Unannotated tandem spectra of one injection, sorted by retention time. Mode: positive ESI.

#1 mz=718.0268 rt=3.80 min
moz: [129.0992, 136.0717, 147.1084, 213.0833, 226.1149, 244.1236, 260.1914, 344.1211, 544.1948, 718.0250]
rel_int: [100, 10, 14, 23, 32, 18, 11, 14, 13, 17]

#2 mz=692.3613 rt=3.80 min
moz: [129.0990, 130.0838, 147.1102, 201.1191, 218.1463, 227.0997, 245.0914, 329.1745, 358.1756, 692.3599]
rel_int: [44, 36, 36, 23, 56, 31, 25, 35, 23, 100]

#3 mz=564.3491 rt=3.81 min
moz: [110.0698, 120.0779, 129.1001, 133.0827, 134.0867, 136.0724, 175.1160, 177.1085, 201.1198, 547.3192]
rel_int: [29, 25, 78, 100, 38, 25, 30, 81, 28, 27]

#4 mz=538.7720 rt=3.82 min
moz: [120.0792, 129.0998, 147.1087, 185.0866, 213.0831, 215.1353, 226.1161, 240.1295, 244.1244, 250.1097]
rel_int: [16, 100, 12, 14, 17, 12, 23, 16, 14, 14]

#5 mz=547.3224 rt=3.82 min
moz: [102.0533, 110.0698, 120.0796, 129.0994, 133.0813, 155.0775, 175.1130, 177.1085, 226.1520, 255.1031]
rel_int: [84, 64, 52, 100, 80, 45, 68, 47, 45, 45]

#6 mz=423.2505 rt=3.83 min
moz: [110.0691, 136.0706, 147.1097, 156.0728, 157.1297, 173.1269, 185.0487, 201.1187, 269.1570, 272.1572]
rel_int: [50, 20, 29, 100, 20, 38, 25, 44, 22, 43]

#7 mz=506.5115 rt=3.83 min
moz: [110.0686, 129.0987, 136.0739, 159.0725, 175.1152, 199.1050, 201.1178, 227.0986, 253.0887, 500.3439]
rel_int: [100, 45, 39, 75, 70, 31, 42, 39, 29, 32]

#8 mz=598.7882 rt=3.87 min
moz: [110.0690, 129.0981, 136.0733, 141.0625, 175.1166, 187.0670, 209.0966, 258.1052, 345.2168, 370.1659]
rel_int: [36, 30, 100, 26, 25, 58, 26, 41, 25, 30]

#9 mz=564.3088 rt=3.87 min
moz: [129.0997, 130.0845, 147.1110, 155.0791, 248.1555, 330.1583, 361.2362, 413.1954, 492.2855, 492.7830]
rel_int: [98, 72, 51, 57, 100, 64, 66, 61, 80, 85]

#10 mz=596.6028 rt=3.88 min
moz: [110.0682, 120.0778, 129.1004, 136.0735, 175.1152, 183.1456, 187.0687, 258.1030, 345.2166, 474.2585]
rel_int: [67, 48, 55, 100, 53, 42, 65, 55, 47, 51]

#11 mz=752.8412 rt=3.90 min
moz: [183.1100, 187.1034, 201.1188, 204.1290, 211.1039, 229.1148, 317.2124, 326.1279, 344.1384, 397.1989]
rel_int: [50, 32, 100, 28, 26, 25, 20, 55, 35, 20]

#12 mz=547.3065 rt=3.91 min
moz: [120.0785, 129.0994, 199.1024, 200.1341, 201.1183, 226.1139, 229.1159, 245.1200, 390.2027, 490.2575]
rel_int: [23, 100, 27, 24, 32, 88, 27, 23, 21, 32]

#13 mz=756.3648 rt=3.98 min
moz: [110.0702, 129.1019, 136.0736, 169.0950, 169.1317, 199.1083, 221.0952, 303.1048, 747.3580, 756.3580]
rel_int: [63, 56, 30, 33, 25, 26, 39, 42, 28, 100]

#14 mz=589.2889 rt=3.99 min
moz: [110.0694, 120.0813, 129.1013, 136.0771, 155.0836, 173.1286, 201.1200, 212.1001, 213.0885, 226.1545]
rel_int: [31, 93, 100, 31, 31, 33, 26, 23, 21, 25]

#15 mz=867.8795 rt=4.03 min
moz: [185.0517, 203.0652, 231.0608, 245.0760, 360.1030, 361.1044, 459.1707, 561.2848, 574.1982, 690.3290]
rel_int: [19, 18, 79, 16, 100, 25, 29, 16, 27, 20]

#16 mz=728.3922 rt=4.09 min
moz: [129.1037, 136.0748, 185.0937, 185.1642, 201.1225, 213.0844, 213.1587, 229.1181, 312.2235, 315.1639]
rel_int: [48, 32, 27, 70, 31, 30, 100, 40, 39, 29]

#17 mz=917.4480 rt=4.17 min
moz: [110.0681, 207.1231, 235.1162, 237.1224, 246.1781, 265.1192, 663.3309, 711.8621, 712.3520, 917.4500]
rel_int: [42, 41, 39, 98, 64, 100, 47, 81, 73, 74]

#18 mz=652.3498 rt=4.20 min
moz: [129.0995, 143.1153, 169.1297, 171.1084, 175.1157, 197.1234, 227.1006, 244.1609, 345.1641, 568.3370]
rel_int: [100, 70, 57, 85, 81, 57, 59, 100, 87, 69]

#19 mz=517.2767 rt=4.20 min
moz: [110.0679, 116.0663, 129.0995, 130.0836, 159.0877, 187.1033, 193.0937, 201.1222, 213.0822, 235.1135]
rel_int: [59, 33, 100, 49, 43, 53, 39, 49, 47, 44]

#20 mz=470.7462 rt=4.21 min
moz: [120.0767, 130.0815, 147.1080, 171.1065, 181.0912, 207.1057, 230.1432, 233.1568, 248.1519, 446.2468]
rel_int: [100, 8, 10, 10, 9, 12, 9, 22, 16, 21]

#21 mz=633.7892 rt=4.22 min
moz: [120.0763, 129.0976, 159.0865, 175.1132, 261.1156, 263.0927, 298.1435, 389.2007, 517.2905, 633.7922]
rel_int: [100, 14, 27, 27, 16, 36, 13, 16, 14, 19]

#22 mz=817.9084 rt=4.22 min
moz: [211.1366, 282.1706, 342.1180, 343.1257, 360.1247, 413.1515, 431.1646, 444.2272, 612.3135, 613.3173]
rel_int: [33, 59, 100, 28, 39, 97, 32, 40, 60, 27]

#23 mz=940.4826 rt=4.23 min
moz: [120.0791, 129.0965, 136.0725, 183.1470, 199.1060, 229.1179, 330.1724, 446.2431, 447.2493, 940.4821]
rel_int: [24, 30, 31, 25, 29, 36, 41, 77, 39, 100]

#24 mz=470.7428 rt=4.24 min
moz: [120.0762, 121.0791, 129.0984, 143.1123, 147.1074, 171.1053, 181.0919, 185.0858, 233.1557, 248.1523]
rel_int: [100, 17, 20, 28, 18, 16, 15, 14, 24, 16]

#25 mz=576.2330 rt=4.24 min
moz: [129.0974, 185.1207, 185.1584, 203.0591, 213.1519, 231.0522, 256.1558, 344.1331, 369.1129, 415.1677]
rel_int: [70, 100, 98, 54, 47, 43, 62, 65, 63, 56]

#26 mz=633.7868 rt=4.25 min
moz: [120.0750, 129.0959, 130.1020, 136.0680, 147.1053, 159.0828, 175.1121, 187.0996, 199.0982, 201.1179]
rel_int: [78, 100, 26, 40, 36, 34, 38, 44, 36, 26]

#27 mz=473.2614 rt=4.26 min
moz: [120.0760, 129.0968, 143.1112, 171.1073, 175.1130, 185.0851, 201.1181, 298.1704, 314.6786, 444.2733]
rel_int: [100, 43, 70, 39, 60, 43, 31, 29, 35, 30]

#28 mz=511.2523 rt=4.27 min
moz: [120.0763, 157.1277, 175.1131, 185.1218, 201.1161, 229.1100, 235.0989, 300.1467, 344.1325, 494.2556]
rel_int: [37, 100, 26, 33, 51, 39, 30, 28, 29, 40]

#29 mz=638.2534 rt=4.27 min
moz: [157.1269, 171.1422, 185.0491, 185.1224, 185.1577, 203.0593, 231.0511, 256.1566, 344.1332, 415.1696]
rel_int: [73, 64, 57, 100, 71, 55, 93, 94, 95, 60]

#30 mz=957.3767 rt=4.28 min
moz: [256.1570, 344.1340, 373.1221, 415.1665, 416.1678, 486.2025, 599.2799, 600.2788, 698.3416, 957.3754]
rel_int: [28, 60, 28, 83, 27, 100, 49, 30, 41, 28]

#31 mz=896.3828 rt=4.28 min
moz: [120.0744, 159.0862, 261.1130, 263.0929, 333.1804, 376.1350, 445.1568, 463.1704, 546.2028, 896.3814]
rel_int: [17, 17, 17, 17, 39, 16, 24, 32, 25, 100]

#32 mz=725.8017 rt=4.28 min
moz: [120.0761, 129.0974, 133.0562, 189.0899, 190.0760, 201.1154, 213.0812, 235.1007, 261.1097, 282.1425]
rel_int: [61, 100, 68, 44, 48, 47, 44, 70, 54, 46]

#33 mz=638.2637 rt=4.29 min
moz: [129.0998, 157.1311, 159.0881, 185.0517, 185.1257, 203.0629, 213.1555, 231.0564, 256.1624, 344.1357]
rel_int: [100, 87, 65, 51, 89, 50, 44, 90, 76, 50]

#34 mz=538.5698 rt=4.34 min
moz: [104.0472, 110.0650, 120.0726, 129.0959, 136.0681, 155.0703, 157.0921, 183.1387, 197.1172, 201.1120]
rel_int: [38, 100, 54, 81, 53, 38, 38, 43, 38, 36]

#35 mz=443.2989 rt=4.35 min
moz: [120.0750, 129.0937, 159.0827, 170.0500, 185.1553, 199.1702, 200.1709, 217.1416, 227.1627, 228.1664]
rel_int: [15, 13, 23, 18, 39, 100, 28, 37, 69, 21]

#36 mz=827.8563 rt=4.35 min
moz: [120.0733, 129.0957, 173.1186, 186.0769, 187.0965, 215.0910, 230.1005, 272.1084, 494.2740, 825.4008]
rel_int: [30, 27, 31, 50, 100, 100, 55, 27, 35, 25]

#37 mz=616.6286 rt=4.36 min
moz: [120.0724, 129.0938, 136.0685, 173.1187, 185.0821, 197.1200, 197.1546, 201.1092, 213.0767, 491.2138]
rel_int: [56, 58, 33, 100, 39, 36, 31, 54, 56, 31]

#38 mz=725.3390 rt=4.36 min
moz: [129.0956, 183.1400, 195.1013, 200.1285, 201.1115, 211.1335, 228.1214, 325.1692, 579.2589, 723.3163]
rel_int: [34, 28, 53, 100, 27, 34, 29, 41, 39, 25]

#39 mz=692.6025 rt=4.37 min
moz: [129.0984, 147.1073, 157.1298, 185.1242, 186.0835, 199.1044, 226.1502, 283.1003, 315.1228, 384.1781]
rel_int: [98, 33, 100, 48, 55, 31, 36, 26, 31, 27]

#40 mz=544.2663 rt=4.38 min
moz: [110.0680, 120.0776, 129.0986, 187.1038, 200.1373, 203.1125, 215.1338, 248.1564, 267.1092, 446.2500]
rel_int: [50, 88, 100, 34, 38, 89, 34, 34, 66, 45]

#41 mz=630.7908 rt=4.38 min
moz: [110.0705, 120.0784, 129.0986, 136.0729, 155.0399, 172.0685, 175.1135, 226.1116, 258.1346, 552.2647]
rel_int: [41, 100, 98, 81, 36, 39, 45, 32, 32, 46]

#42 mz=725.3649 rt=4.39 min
moz: [129.1003, 159.0871, 169.0976, 183.1439, 200.1354, 211.1416, 226.1158, 226.1492, 228.1315, 325.1760]
rel_int: [100, 43, 37, 54, 67, 54, 36, 40, 57, 60]

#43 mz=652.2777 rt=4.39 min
moz: [120.0774, 129.1000, 136.0708, 157.1286, 183.1439, 185.1248, 187.1031, 213.0815, 215.1343, 256.1604]
rel_int: [48, 100, 48, 69, 34, 52, 34, 38, 39, 34]

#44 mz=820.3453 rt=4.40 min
moz: [203.0585, 215.1297, 243.1233, 245.1165, 262.1435, 274.1302, 302.1225, 303.1275, 415.2030, 544.2437]
rel_int: [36, 29, 27, 20, 24, 19, 100, 20, 37, 29]

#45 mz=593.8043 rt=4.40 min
moz: [129.0968, 136.0707, 143.1129, 169.0921, 171.1048, 201.1173, 233.1213, 244.1561, 315.1934, 375.1549]
rel_int: [51, 30, 100, 33, 45, 36, 35, 81, 27, 57]

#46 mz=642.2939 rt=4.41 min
moz: [110.0643, 120.0742, 129.0972, 173.1212, 175.1114, 197.1199, 201.1166, 215.1337, 217.0747, 245.0678]
rel_int: [46, 45, 87, 46, 54, 57, 100, 72, 76, 53]

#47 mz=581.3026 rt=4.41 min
moz: [129.0965, 136.0695, 175.1122, 185.1576, 213.1517, 214.1550, 284.1295, 312.2174, 344.1686, 344.6699]
rel_int: [13, 37, 22, 96, 100, 13, 20, 20, 23, 16]

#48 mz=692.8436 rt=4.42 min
moz: [120.0763, 129.0972, 175.1121, 185.1217, 185.1600, 187.0633, 201.1158, 229.1106, 256.1547, 343.1991]
rel_int: [47, 30, 24, 25, 23, 27, 100, 56, 26, 28]

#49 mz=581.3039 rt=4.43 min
moz: [129.0979, 136.0706, 175.1130, 185.1582, 213.1519, 235.1369, 256.1348, 284.1288, 312.2176, 344.1681]
rel_int: [25, 35, 27, 100, 72, 20, 18, 25, 24, 22]

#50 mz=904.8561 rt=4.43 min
moz: [102.0506, 172.0549, 241.0727, 259.0831, 301.0905, 430.1310, 596.1956, 614.2072, 685.2404, 894.3149]
rel_int: [31, 69, 52, 64, 100, 42, 54, 60, 92, 53]

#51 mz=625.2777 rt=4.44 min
moz: [120.0762, 187.1375, 393.9576, 475.9755, 477.9726, 539.9859, 540.9874, 557.9974, 622.0081, 623.0110]
rel_int: [8, 8, 5, 4, 6, 14, 5, 5, 100, 32]

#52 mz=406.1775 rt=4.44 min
moz: [110.0665, 120.0762, 136.0698, 174.0847, 192.0957, 207.1174, 235.1100, 237.1140, 285.1249, 303.1370]
rel_int: [75, 62, 100, 28, 38, 28, 47, 71, 27, 58]

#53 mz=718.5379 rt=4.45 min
moz: [129.0976, 143.0767, 157.1273, 171.1412, 185.1216, 203.0584, 231.0519, 256.1560, 343.1933, 344.1298]
rel_int: [77, 76, 82, 64, 71, 89, 77, 94, 100, 78]

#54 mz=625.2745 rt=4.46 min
moz: [187.1370, 331.9419, 393.9562, 475.9731, 477.9715, 539.9854, 540.9860, 557.9953, 622.0056, 623.0084]
rel_int: [3, 4, 4, 4, 8, 14, 3, 6, 100, 32]

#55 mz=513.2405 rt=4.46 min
moz: [110.0665, 120.0748, 129.0965, 136.0701, 155.0747, 158.0843, 173.0849, 175.1104, 183.1069, 290.1326]
rel_int: [31, 100, 61, 26, 36, 27, 59, 67, 26, 28]

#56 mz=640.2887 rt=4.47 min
moz: [129.0962, 187.1380, 197.1181, 199.0625, 201.1169, 217.0733, 245.0674, 330.1511, 358.1434, 427.1644]
rel_int: [60, 51, 51, 44, 57, 100, 72, 39, 50, 39]

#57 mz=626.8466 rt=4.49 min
moz: [120.0774, 129.0987, 136.0736, 185.0886, 201.1196, 233.1583, 261.1528, 541.9957, 623.0193, 624.0191]
rel_int: [71, 65, 26, 27, 26, 39, 38, 24, 43, 100]

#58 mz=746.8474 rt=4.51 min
moz: [136.0726, 201.1198, 202.1227, 229.1137, 230.1158, 256.1628, 300.1495, 371.1851, 438.1774, 484.2650]
rel_int: [21, 100, 18, 81, 17, 34, 97, 63, 18, 26]

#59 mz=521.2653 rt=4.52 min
moz: [120.0769, 129.0991, 136.0742, 155.0762, 159.0874, 166.0563, 183.1095, 186.1215, 220.1022, 237.1303]
rel_int: [62, 100, 43, 41, 82, 40, 41, 47, 44, 62]

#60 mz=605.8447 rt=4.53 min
moz: [120.0781, 129.0996, 157.1298, 171.1097, 185.1247, 199.1039, 227.0978, 242.1452, 356.1385, 469.2209]
rel_int: [21, 24, 100, 20, 58, 28, 35, 85, 68, 26]

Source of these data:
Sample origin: Homo sapiens
MS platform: maXis
Method: aqueous extract, maXis
Material: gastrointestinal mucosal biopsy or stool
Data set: Human dataset
MassIVE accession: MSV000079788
